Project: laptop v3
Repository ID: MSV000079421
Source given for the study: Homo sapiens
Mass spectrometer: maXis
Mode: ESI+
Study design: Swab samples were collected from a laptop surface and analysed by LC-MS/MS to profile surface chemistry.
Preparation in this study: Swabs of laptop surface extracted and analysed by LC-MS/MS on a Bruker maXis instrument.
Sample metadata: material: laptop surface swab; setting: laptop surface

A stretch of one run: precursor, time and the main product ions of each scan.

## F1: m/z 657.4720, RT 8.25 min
657.4684 88
655.4941 25
655.4537 50
637.2000 19
582.4025 20
519.8220 19
417.2273 27
411.3669 28
405.2169 23
404.2487 26
401.2286 100
400.2246 27
317.1660 20
211.0917 22

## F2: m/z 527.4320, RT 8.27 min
527.4272 100
525.4182 8
423.9214 7
283.1027 7
275.1614 11
273.1525 13
257.2174 7
255.2153 7
189.1635 7
179.0464 7
143.1014 7
139.0813 7
134.9521 9
91.8950 7

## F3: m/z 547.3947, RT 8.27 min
547.3968 100
545.4057 22
545.3907 18
480.6511 10
421.3704 9
289.1505 9
279.1617 9
262.1490 9
261.1454 10
211.1237 8
200.1546 9
151.8764 9
135.1185 9
67.0764 10

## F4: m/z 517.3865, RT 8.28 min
517.3856 20
261.1506 5
235.1319 16
234.1169 19
233.1148 100
133.1021 6

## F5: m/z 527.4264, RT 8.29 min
527.4245 100
525.4230 23
457.3417 11
400.9845 13
384.2203 14
331.1250 13
325.3428 11
301.1544 14
287.1249 14
271.1299 22
245.1071 11
241.1353 11
161.1295 11
129.9835 13

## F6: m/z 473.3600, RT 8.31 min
473.3618 100
471.3474 22
471.3397 8
471.2868 8
450.2629 10
432.3397 7
417.3586 7
385.0351 9
357.1452 7
292.2114 13
285.8121 11
204.9882 9
193.0336 9
179.0647 10

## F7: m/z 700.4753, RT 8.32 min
700.4744 93
698.5087 23
697.5244 36
445.2554 29
419.2280 47
417.2202 65
415.2042 29
401.2332 24
361.2393 26
280.2554 31
267.1263 22
262.2521 100
175.1140 26
158.9669 34

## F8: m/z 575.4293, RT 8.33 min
575.4246 58
573.4161 17
505.3656 9
342.1872 6
320.1947 13
319.1890 100
317.1772 9
305.1778 9
301.1787 6
289.1519 7
240.9561 10
223.1034 8
216.8246 8
148.1863 6

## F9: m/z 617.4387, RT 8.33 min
617.4383 100
615.4453 6
615.4120 9
579.3248 5
578.3378 6
577.3251 5
363.2178 9
361.1978 9
334.1749 18
333.1664 46
331.1487 7
315.1619 10
242.9552 6
240.9587 10

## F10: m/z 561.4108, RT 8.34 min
561.4092 54
559.4105 40
559.3904 18
558.4808 12
494.3887 14
306.1845 19
305.1725 100
305.1361 12
267.1988 12
261.1485 12
249.1031 13
226.9514 12
175.1457 15
102.8558 12

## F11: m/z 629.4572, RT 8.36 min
627.4532 100
626.9326 58
626.4309 38
564.4489 40
559.3685 44
377.2357 42
375.2184 42
373.2036 47
347.2146 42
346.2056 45
319.2210 39
226.9600 40
214.1530 66
157.1039 39

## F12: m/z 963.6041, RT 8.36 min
963.6018 100
961.8978 24
961.7037 53
961.6619 31
961.6106 36
960.6639 30
960.1732 28
959.6113 29
537.3959 33
535.3193 26
447.2773 23
265.9686 25
226.9499 41
166.0920 22

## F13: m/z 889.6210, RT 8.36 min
889.6325 100
887.6135 67
886.6243 29
885.6204 23
689.4431 28
612.3937 20
603.4143 24
505.3875 27
425.2123 19
417.2255 20
365.1309 26
335.1761 22
287.1658 19
227.1333 24

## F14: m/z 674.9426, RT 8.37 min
672.4911 22
672.4509 13
671.4807 23
641.9481 12
641.4465 19
640.9489 62
640.4419 100
639.4297 11
417.2172 19
391.2414 17
389.1939 11
365.1425 12
317.1686 12
226.9454 12

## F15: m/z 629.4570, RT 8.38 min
627.4704 57
626.9275 45
626.4391 49
625.9227 72
625.4185 51
609.4003 40
429.2807 47
361.2034 41
345.2049 100
249.1462 43
231.2527 40
226.9541 88
203.1507 41
185.1410 44

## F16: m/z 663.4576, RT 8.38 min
663.4660 63
661.4684 89
660.5350 15
660.4833 16
660.4406 18
630.9512 13
377.2274 15
305.1607 12
293.1850 12
234.0820 13
233.0746 100
219.1707 11
188.1148 13
109.1010 11

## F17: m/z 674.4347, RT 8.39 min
672.4921 51
671.5009 53
671.4557 55
641.4520 38
640.9471 67
640.4464 100
605.4470 17
418.2198 17
417.2288 57
317.1748 38
315.1588 17
305.1642 17
265.9610 23
226.9604 21

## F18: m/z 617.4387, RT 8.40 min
617.4382 100
615.4184 24
572.5353 3
559.3794 4
363.2088 4
335.1790 7
334.1729 5
333.2066 6
333.1678 13
317.1825 5
276.1698 3
261.1513 5
259.1585 3
235.1823 3

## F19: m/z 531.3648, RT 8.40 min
531.3660 100
529.4122 24
489.3881 13
475.3387 14
473.3811 14
463.2726 13
457.3297 14
377.3141 14
291.1898 16
263.1611 13
245.1666 17
223.0888 13
181.1333 14
121.1061 13

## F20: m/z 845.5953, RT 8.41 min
845.5932 100
844.0942 41
843.6870 17
843.5848 43
842.6932 15
842.5941 12
841.8928 12
841.5717 23
617.4233 11
587.3611 12
561.3953 10
368.2189 12
226.9568 16
197.9832 13

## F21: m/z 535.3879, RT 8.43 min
533.3546 100
487.3801 72
470.3576 67
447.2438 67
366.1805 75
329.6762 95
291.1798 72
277.1887 72
265.9642 66
261.2293 89
223.1318 74
221.9706 70
207.1411 80
129.9938 74

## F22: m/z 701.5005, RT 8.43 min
701.4961 100
699.5939 18
699.4857 51
698.5563 21
615.4166 20
445.2511 26
431.2811 17
419.2407 35
418.2233 17
417.2866 18
417.2303 52
416.2133 23
226.9513 23
158.9662 27

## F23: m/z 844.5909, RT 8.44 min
844.5868 100
842.5975 35
842.5677 29
841.9355 15
841.7326 15
841.6845 19
841.5825 42
840.6129 14
819.2169 14
806.4720 16
629.6835 13
586.3354 14
535.3853 13
226.9557 15

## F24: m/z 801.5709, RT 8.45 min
801.5595 100
799.6132 16
799.5394 16
731.5747 24
601.3954 15
599.4182 11
586.8268 11
548.3666 11
545.3000 15
447.2776 12
226.9412 16
184.8969 11
158.9660 22
149.1055 11

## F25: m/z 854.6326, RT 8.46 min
854.6342 100
851.6122 17
851.5684 44
772.5748 17
647.4669 17
601.3301 17
575.4103 20
573.4067 22
571.3204 17
547.3953 17
515.3936 20
501.2781 22
351.2204 22
345.2124 16

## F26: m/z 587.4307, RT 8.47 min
587.4296 54
585.4714 95
573.4308 13
529.4562 13
351.2261 12
334.2342 11
319.1985 20
318.1738 26
317.1747 100
307.1844 22
305.1676 14
295.9704 13
291.1868 12
223.1010 11

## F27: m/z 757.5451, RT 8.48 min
757.5380 100
755.6113 19
755.5303 15
754.4956 12
754.4867 12
753.5169 11
503.2895 16
501.2858 41
499.2784 17
483.2774 12
435.2395 12
402.2298 15
401.2245 33
345.2018 19

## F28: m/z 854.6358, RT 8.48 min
854.6255 100
852.5972 15
813.4960 13
699.5072 13
689.4718 14
601.4601 15
512.3917 13
501.2741 18
375.1892 13
271.0062 13
233.1165 13
226.9460 19
158.9639 13
134.8577 14

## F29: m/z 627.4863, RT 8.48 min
627.4777 100
625.9304 35
625.7814 17
625.4380 59
624.6294 28
624.4582 26
561.4088 70
411.3593 24
347.2105 27
346.2071 26
345.2591 19
345.2028 83
309.7147 19
217.1798 23

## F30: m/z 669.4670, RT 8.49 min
669.4670 100
667.5286 11
667.4554 7
666.5276 7
666.4814 9
605.4286 10
417.2217 15
415.2495 6
401.2267 9
392.2610 6
361.2399 6
265.9646 9
233.0817 7
226.9501 17

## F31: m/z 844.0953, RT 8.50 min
844.0941 100
842.4875 14
842.2462 16
841.6702 14
841.5891 32
840.8145 14
840.5847 24
823.2313 17
822.8975 18
773.5002 19
659.4886 13
561.3983 13
365.1322 16
226.9529 26

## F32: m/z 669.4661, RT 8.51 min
669.4658 100
667.4861 7
666.6609 3
666.4754 8
666.2462 2
648.1039 4
417.2245 5
413.2704 3
391.2492 3
311.2921 2
294.9457 2
265.9640 5
226.9504 5
102.9305 2

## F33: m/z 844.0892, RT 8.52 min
844.0920 100
842.5767 22
842.2414 16
841.9099 17
841.5757 21
841.5190 8
840.6398 10
775.6003 8
561.4149 8
531.3867 8
498.9061 11
336.1888 8
265.9641 9
226.9517 12

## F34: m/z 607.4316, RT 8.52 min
607.4271 100
605.5333 13
605.4434 52
604.4580 37
539.4448 14
417.2985 14
366.1357 14
362.9377 14
326.3374 14
267.1617 14
265.9692 24
142.1420 13
129.9875 18
98.9865 15

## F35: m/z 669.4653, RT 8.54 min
669.4658 100
667.4683 3
666.4811 2
647.4802 1
417.2202 1
415.2207 1
391.2395 1
385.2303 1
361.2283 1
317.1878 2
283.2579 1
265.9610 2
231.0860 1
226.9494 3

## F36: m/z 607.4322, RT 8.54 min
607.4321 100
605.4368 30
546.4357 12
496.0876 14
434.3466 15
363.2023 13
321.1917 12
267.1563 17
265.9549 20
226.9548 23
197.0837 23
158.9641 18
135.1183 15
129.9874 30

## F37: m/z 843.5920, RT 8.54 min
843.5891 100
841.9304 6
841.5930 15
841.5135 5
840.6310 8
840.5824 6
840.5438 6
839.6689 7
822.2347 5
752.5301 5
491.4568 5
341.2643 5
265.9536 8
226.9531 7

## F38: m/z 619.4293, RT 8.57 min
619.4366 100
617.4316 33
616.4022 8
603.0574 8
601.4306 10
435.9260 8
361.2288 16
335.1722 14
334.1560 9
333.1604 14
321.1637 10
267.1492 8
265.9626 13
209.0768 11

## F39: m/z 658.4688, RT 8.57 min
658.4754 66
656.4598 51
655.5444 16
655.4548 60
607.3857 16
495.2652 17
405.2240 16
402.2236 40
401.2277 100
399.1974 18
317.1644 22
289.2373 17
231.1923 16
173.1530 19

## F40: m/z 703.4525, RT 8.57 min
701.9431 11
701.4968 76
699.4889 15
671.4728 12
670.9778 14
670.4621 69
669.9615 81
669.4619 100
663.4545 20
607.3882 14
551.3237 11
365.1315 17
362.9242 26
226.9505 55

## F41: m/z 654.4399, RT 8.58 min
654.4419 96
652.4592 37
651.5233 40
651.4694 24
631.4381 15
628.5881 16
487.3149 15
411.3696 15
403.2443 18
402.2267 50
401.3099 15
401.2280 100
400.2217 19
226.9547 18

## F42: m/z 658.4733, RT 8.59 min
658.4702 56
656.4559 13
655.4913 19
655.4511 23
654.9428 21
607.3879 10
589.4420 12
551.3216 12
485.3396 10
402.2697 10
402.2313 31
401.2277 100
399.2162 10
371.2404 12

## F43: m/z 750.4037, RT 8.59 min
748.5126 18
747.5350 13
713.3768 9
712.3792 22
711.3799 38
710.3805 45
709.3783 100
694.3508 9
693.3431 16
685.4304 14
653.3125 9
388.1977 6
387.2096 6
226.9534 7

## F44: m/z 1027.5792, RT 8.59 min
1025.6871 6
686.4384 5
685.4329 15
367.1444 4
366.1394 23
365.1353 100
265.9626 4
243.9409 5
226.9492 6
158.9647 4

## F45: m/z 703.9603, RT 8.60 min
701.4910 43
670.9931 12
670.9603 15
670.4710 13
669.9644 37
669.4623 100
663.4503 15
607.3896 13
421.2351 6
417.2251 9
362.9273 18
265.9565 7
226.9523 36
158.9673 7

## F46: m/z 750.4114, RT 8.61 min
712.3849 17
711.3781 45
710.3893 45
709.3848 100
695.3382 13
694.3555 15
693.3486 20
685.4380 9
653.3178 7
639.2873 7
631.4233 7
487.1795 9
471.1464 9
317.0545 9

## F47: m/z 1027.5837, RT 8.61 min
686.4402 6
685.4395 16
367.1441 5
366.1414 30
365.1375 100
226.9549 7

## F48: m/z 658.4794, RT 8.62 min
658.4747 56
655.9395 10
655.4556 22
654.9377 16
634.1221 9
551.3299 22
495.3084 10
495.2736 18
402.2365 23
401.2307 100
243.1783 15
185.1357 12
173.1580 19
115.1101 11

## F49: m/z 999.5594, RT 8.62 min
997.7212 12
997.6817 9
753.5121 8
686.4429 8
685.5195 7
685.4380 33
341.2726 7
339.2089 8
338.1149 30
337.1061 100
335.2171 7
335.1812 17
333.2023 9
265.9658 11

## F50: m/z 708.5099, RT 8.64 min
706.4885 39
705.5134 24
663.4418 33
608.3987 28
607.4020 41
551.3248 62
495.2674 100
440.2069 24
439.2074 83
429.2603 24
384.1464 60
383.1421 42
365.1427 27
327.0848 32

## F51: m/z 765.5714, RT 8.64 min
765.5710 100
763.6931 10
590.9303 10
563.4006 10
514.3529 11
482.3177 13
482.3014 11
396.7016 10
367.2045 10
248.1407 10
226.9538 19
219.0657 11
200.1217 10
158.9645 20

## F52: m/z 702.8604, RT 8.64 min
700.4989 26
700.4507 26
699.4648 28
670.9795 29
670.4694 50
669.9675 100
669.4680 78
419.2428 34
418.2415 25
417.2265 73
365.1359 34
261.1457 31
226.9519 71
158.9671 38

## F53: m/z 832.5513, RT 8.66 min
830.6018 15
829.5826 12
829.0212 10
810.6503 8
766.5775 22
765.5692 17
764.5641 100
689.4647 9
631.4163 14
319.1784 9
317.1779 9
226.9486 16
158.9595 8
120.9901 8

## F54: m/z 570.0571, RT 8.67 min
570.0578 100
568.4344 11
566.6931 10
555.4030 10
439.7560 9
372.2710 9
362.9189 17
341.2356 10
301.1765 14
291.3358 10
226.9556 29
203.8969 10
158.9663 10
129.9952 9

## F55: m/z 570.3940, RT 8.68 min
570.3912 100
568.4489 12
567.4805 10
505.3867 11
487.3193 10
408.2337 9
333.2173 11
290.1462 9
289.1444 12
255.0349 10
226.9528 28
215.1828 9
158.9740 13
125.0996 11

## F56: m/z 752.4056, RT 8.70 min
749.5530 11
712.3881 42
711.3775 63
710.3858 56
709.3785 100
695.3462 27
693.3495 24
653.3181 11
489.1811 10
471.1522 9
387.2097 10
317.0522 12
315.0548 16
226.9571 13

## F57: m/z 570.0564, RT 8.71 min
570.0565 100
568.3828 11
567.3828 8
566.4039 8
554.6624 9
411.3806 8
386.8796 8
317.1783 10
288.1572 8
287.1604 10
267.9698 8
266.1046 9
265.9586 8
226.9496 12

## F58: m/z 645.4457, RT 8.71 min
643.5032 48
643.4319 100
642.4591 18
642.4227 14
612.4178 13
389.2299 31
387.2513 16
387.2130 13
361.2312 13
361.2018 20
333.1667 30
236.0948 14
233.0758 84
164.9187 20

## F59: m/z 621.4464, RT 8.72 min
621.4472 100
619.4501 27
618.4310 7
434.3431 6
433.3304 6
398.2011 4
379.3083 4
211.0948 14
210.1129 5
209.0757 8
173.1326 4
129.9877 7
126.0705 5
114.8745 5

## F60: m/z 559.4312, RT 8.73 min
559.4307 21
455.1532 10
303.2140 14
303.1815 15
289.1732 9
276.1590 14
275.1620 100
273.1500 10
263.1601 9
261.1467 28
236.9840 10
223.0880 11
153.0570 9
152.1137 10

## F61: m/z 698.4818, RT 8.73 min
698.4802 100
696.4863 7
696.1365 6
695.5157 5
695.4781 20
690.9886 5
679.8010 5
633.4620 5
445.2508 9
430.9214 6
312.9446 5
311.2886 6
226.9504 17
158.9631 5

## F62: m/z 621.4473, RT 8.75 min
621.4488 100
619.4552 11
618.4554 4
553.3763 4
433.3459 8
337.2095 4
213.1592 6
211.0930 13
195.1056 4
173.1039 4
153.0940 4
150.9976 4
142.9417 4
101.0645 4

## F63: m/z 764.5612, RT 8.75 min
764.5604 100
762.5526 4
761.5422 5
760.5610 5
698.9678 5
643.4632 5
483.2749 5
418.2891 4
367.2149 4
348.2883 5
228.8873 4
205.0877 4
151.1075 4
125.0590 4

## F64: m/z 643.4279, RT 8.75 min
643.4294 64
641.5544 9
641.4747 9
640.4794 8
639.4211 8
389.2307 12
386.2130 8
385.2353 15
359.2363 12
333.1606 10
233.0757 100
230.1104 8
159.1137 7
118.1521 7

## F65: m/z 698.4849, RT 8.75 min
698.4838 100
696.5032 3
695.5303 3
695.4736 3
695.4080 4
694.4899 4
669.4584 4
581.4514 3
430.9125 4
417.2210 9
362.9261 4
226.9505 6
191.1043 3
158.9598 3

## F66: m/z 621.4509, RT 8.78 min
621.4547 100
619.4556 67
618.4407 18
495.3713 11
361.2463 13
336.1851 11
309.0986 11
305.0495 11
253.1040 10
211.0941 23
184.1134 11
161.1019 13
129.9881 11
97.1003 11

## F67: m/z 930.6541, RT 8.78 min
930.6537 100
928.7223 28
928.6625 14
928.6451 35
927.6562 39
926.7062 17
926.6340 15
908.8876 14
683.5675 14
352.9018 15
337.1009 14
267.9830 14
265.9563 20
226.9515 45

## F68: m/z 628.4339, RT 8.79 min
628.4384 100
626.4453 15
625.9075 11
625.6338 7
625.5107 7
625.4599 14
563.4417 10
435.9599 9
365.1259 10
345.2010 24
319.1832 7
317.1687 18
233.1185 7
226.9525 11

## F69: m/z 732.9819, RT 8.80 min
731.0244 16
730.5219 32
729.5172 23
700.4838 13
699.9816 25
699.4858 40
698.9846 85
698.4852 100
662.4428 13
430.9121 26
362.9284 17
265.9591 21
235.1420 13
226.9525 57

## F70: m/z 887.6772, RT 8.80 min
887.6765 100
886.1120 16
885.7225 16
885.6416 23
885.5977 25
884.6873 18
884.6230 20
883.6351 20
812.8632 13
629.4419 15
365.1374 22
233.1163 19
226.9460 14
158.9635 23

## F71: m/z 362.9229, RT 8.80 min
361.2585 71
361.1933 68
360.2068 44
335.0913 39
316.1861 40
293.1604 48
243.1025 47
241.2677 47
227.9527 41
226.9469 53
225.8141 58
158.9647 100
147.8594 41
80.0444 51

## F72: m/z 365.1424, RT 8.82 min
363.2172 30
305.1045 23
301.1991 21
263.1154 20
247.0096 23
243.0989 41
233.8723 26
229.0861 21
226.9550 30
213.0027 20
158.9959 22
158.9587 100
139.1162 23
90.9764 20

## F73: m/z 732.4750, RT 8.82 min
730.5273 19
729.6036 9
729.5194 21
728.4987 9
699.9905 22
699.4877 43
698.9885 69
698.8159 7
698.4850 100
697.4774 6
419.2502 9
362.9247 12
333.1215 6
226.9477 15

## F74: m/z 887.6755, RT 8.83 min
887.6783 100
885.6401 18
884.6349 14
708.8394 12
643.4497 12
631.3984 13
629.3979 14
627.3803 14
604.3583 16
573.3669 14
362.9376 12
228.1270 12
226.9511 14
158.9610 13

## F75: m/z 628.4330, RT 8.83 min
628.4363 100
626.4645 9
626.4551 11
625.4857 10
625.4442 8
625.4103 10
373.2376 13
348.2212 13
347.2145 16
345.2056 18
343.1900 8
226.9474 17
185.1452 8
163.1474 11

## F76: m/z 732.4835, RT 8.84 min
730.5247 20
729.5226 17
728.5531 8
700.4865 12
699.9888 16
699.4861 38
698.9920 79
698.4862 100
627.4814 7
430.8996 8
421.2387 8
419.2360 9
226.9501 15
137.0583 7

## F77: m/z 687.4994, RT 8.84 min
685.4869 83
685.4344 100
684.4744 35
683.9698 57
683.4885 23
683.4561 31
620.5271 24
617.4210 43
403.2525 28
401.2293 33
231.1954 25
185.1315 32
173.1575 31
115.1102 32

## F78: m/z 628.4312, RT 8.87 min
628.4351 100
626.4952 9
626.4458 13
625.4720 22
502.3181 8
371.2552 8
348.2249 11
347.2202 12
316.1554 8
315.1619 8
226.9532 9
219.0208 9
193.9332 8
191.0336 8

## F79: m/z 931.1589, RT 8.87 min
931.1587 100
929.6530 29
929.1738 12
928.7081 37
928.6889 22
928.6693 21
928.6215 14
927.7056 37
927.6468 14
589.4361 13
538.1437 12
430.9078 14
267.1611 17
226.9487 21

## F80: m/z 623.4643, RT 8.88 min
623.4620 99
621.4565 19
620.4374 13
466.8182 11
451.0314 10
399.7708 10
395.4053 13
395.3651 27
365.1330 11
341.2093 11
311.2274 12
235.2642 11
211.0950 100
157.0986 10

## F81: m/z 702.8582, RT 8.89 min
700.9954 9
700.4771 14
699.9918 21
699.5584 6
699.4877 79
698.9854 100
698.4802 10
430.9095 11
417.2294 6
362.9228 4
294.9474 6
226.9522 22

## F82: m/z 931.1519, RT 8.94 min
931.1506 100
929.6506 36
928.9524 13
928.7117 15
928.6603 29
928.6102 22
927.7079 28
927.6312 16
891.6517 14
885.5580 14
591.4922 13
265.9615 31
226.9520 36
200.7984 13

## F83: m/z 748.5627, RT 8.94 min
748.5629 100
746.5103 15
745.5413 18
744.9208 8
744.5505 8
726.1801 9
711.3869 10
709.3776 21
363.2200 10
226.9465 14
205.0805 13
200.8266 8
191.2056 10
158.9732 9

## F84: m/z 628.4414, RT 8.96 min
628.4357 100
626.3995 9
625.6317 13
625.4653 8
624.9421 10
609.0867 9
608.0566 9
375.2506 15
345.2066 10
321.1408 14
317.1835 12
193.0065 10
160.1418 8
54.0583 10

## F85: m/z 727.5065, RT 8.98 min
727.5059 100
725.5762 17
725.5143 17
724.6072 11
724.5116 10
723.9852 19
723.5718 11
710.4751 10
708.5710 10
685.4344 22
593.4465 14
445.2528 10
262.2502 26
216.9188 10

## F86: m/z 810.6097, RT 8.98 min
810.6080 100
807.5671 28
743.5204 15
694.8811 13
610.2947 13
445.2528 12
388.9520 12
362.9224 19
351.1688 11
265.9608 21
226.9532 36
158.9883 13
158.9626 34
129.9873 18

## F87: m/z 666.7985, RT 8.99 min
666.7958 96
665.1194 43
664.4779 47
663.5540 48
663.5126 58
663.4595 100
662.7869 36
362.9798 36
359.2238 34
283.2693 48
263.2355 36
226.9521 58
223.0890 39
158.9620 79

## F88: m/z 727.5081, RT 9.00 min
727.5067 100
725.5834 8
725.5078 12
725.1783 6
724.8331 14
724.5771 7
724.5113 9
724.0250 5
723.5037 6
706.1630 5
686.4351 8
685.4348 13
666.8209 5
365.1349 6

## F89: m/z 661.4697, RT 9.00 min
659.4713 100
658.4704 23
565.2213 20
561.4409 21
551.3095 20
549.3481 22
403.2435 33
345.1993 26
320.1950 19
265.9651 23
249.1085 40
226.9497 45
179.0677 29
158.9711 20

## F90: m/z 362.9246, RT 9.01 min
361.2361 67
313.1919 30
298.1736 32
289.1876 28
257.2301 35
243.1066 74
226.9483 89
158.9875 30
158.9638 100
118.0141 28
105.0355 33
90.9765 37
90.0325 37
47.9691 40

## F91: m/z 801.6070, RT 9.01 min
801.5956 100
799.6176 62
799.5323 57
798.5521 22
797.5824 21
401.9450 30
362.9278 26
322.8693 21
277.1378 38
265.9756 21
243.0103 24
227.9532 33
226.9540 37
153.1362 23
